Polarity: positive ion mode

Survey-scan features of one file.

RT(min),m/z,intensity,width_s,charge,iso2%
15.60,154.994,1.6e1,3,-,-
15.61,514.529,1.7e1,3,-,-
15.61,515.412,1.1e1,4,-,-
15.61,341.270,1.0e1,4,-,-
15.62,564.554,4.8e1,3,-,-
15.62,586.529,2.1e1,5,-,-
15.62,521.484,1.7e1,3,-,-
15.62,676.685,1.5e1,10,-,-
15.62,113.517,1.4e1,10,-,-
15.62,105.953,1.0e1,4,-,-
15.63,646.625,2.9e1,6,-,-
15.63,494.477,2.4e1,8,-,-
15.63,531.398,1.5e1,3,-,-
15.63,686.674,1.2e1,3,-,-
15.64,604.582,4.2e1,8,-,-
15.64,600.404,3.2e1,3,-,-
15.64,507.274,2.9e1,3,-,-
15.64,595.590,1.9e1,3,-,-
15.64,666.679,1.6e1,4,-,-
15.64,633.405,1.3e1,7,-,-
15.64,493.453,1.0e1,4,-,-
15.64,496.470,2.6e1,3,-,-
15.64,549.511,2.1e1,4,-,-
15.64,137.966,2.0e1,7,-,-
15.64,495.474,1.4e1,3,-,-
15.65,453.785,3.2e1,5,-,-
15.65,518.478,2.1e1,10,-,-
15.65,653.661,1.6e1,5,-,-
15.65,445.324,1.4e1,5,-,-
15.65,515.412,1.1e1,4,-,-
15.66,548.520,4.5e1,4,-,-
15.66,576.546,4.3e1,28,-,-
15.66,634.622,3.5e1,9,-,-
15.66,149.023,1.6e1,5,-,-
15.66,492.448,1.6e1,8,-,-
15.66,928.238,1.6e1,6,-,-
15.67,548.510,4.5e1,15,-,-
15.67,562.526,4.1e1,7,1,-
15.67,637.649,2.0e1,7,-,-
15.67,110.520,1.5e1,14,-,-
15.67,136.026,1.3e1,7,-,-
15.67,472.474,1.2e1,4,-,-
15.68,286.909,2.0e1,5,-,-
15.68,668.609,1.4e1,4,-,-
15.68,101.969,1.1e1,3,-,-
15.69,103.962,1.8e1,4,-,-
15.69,526.538,3.3e1,4,-,-
15.69,638.646,2.7e1,7,-,-
15.69,605.575,1.9e1,5,-,-
15.69,537.512,1.9e1,4,-,-
15.70,618.596,3.4e1,5,-,-
15.70,596.604,3.3e1,10,-,-
15.70,284.917,3.2e1,8,-,-
15.70,507.271,2.6e1,6,-,-
15.71,522.507,4.6e1,8,-,-
15.71,568.569,4.2e1,5,-,-
15.71,560.514,3.1e1,6,-,-
15.71,646.632,2.8e1,4,-,-
15.71,163.990,2.5e1,13,-,-
15.71,660.631,2.4e1,11,-,-
15.71,109.522,1.2e1,5,-,-
15.72,799.534,3.3e1,6,-,-
15.72,142.990,2.7e1,5,-,-
15.72,586.539,2.5e1,10,-,-
15.72,658.621,2.2e1,8,-,-
15.72,542.556,1.7e1,5,-,-
15.72,105.955,1.6e1,3,-,-
15.72,302.903,1.1e1,4,-,-
15.73,546.504,2.8e1,7,-,-
15.73,140.961,2.8e1,9,-,-
15.73,102.130,1.8e1,10,-,-
15.74,606.594,4.5e1,8,-,-
15.74,630.593,2.8e1,6,-,-
15.74,678.675,1.4e1,6,-,-
15.75,579.553,2.7e1,5,-,-
15.75,565.552,2.2e1,8,-,-
15.75,633.602,2.0e1,9,-,-
15.75,612.641,1.9e1,3,-,-
15.75,598.537,1.3e1,4,-,-
15.75,494.811,1.7e1,3,-,-
15.75,478.427,1.5e1,4,-,-
15.75,313.914,1.3e1,6,-,-
15.76,562.538,3.9e1,3,-,-
15.76,496.482,3.1e1,6,-,-
15.76,644.601,3.0e1,4,-,-
15.76,763.453,2.5e1,5,-,-
15.76,621.618,2.3e1,10,-,-
15.76,569.581,2.2e1,7,-,-
15.76,245.885,2.0e1,5,-,-
15.77,540.548,4.7e1,17,-,-
15.77,243.886,4.4e1,17,-,-
15.77,567.564,2.8e1,17,-,-
15.77,154.991,1.3e1,4,-,-
15.77,125.975,9.1e0,8,-,-
15.78,618.603,3.1e1,5,-,-
15.78,498.507,2.9e1,3,-,-
15.78,638.659,2.3e1,6,-,-
15.78,495.464,1.3e1,5,-,-
15.79,594.589,4.4e1,8,-,-
15.79,510.495,3.4e1,6,-,-
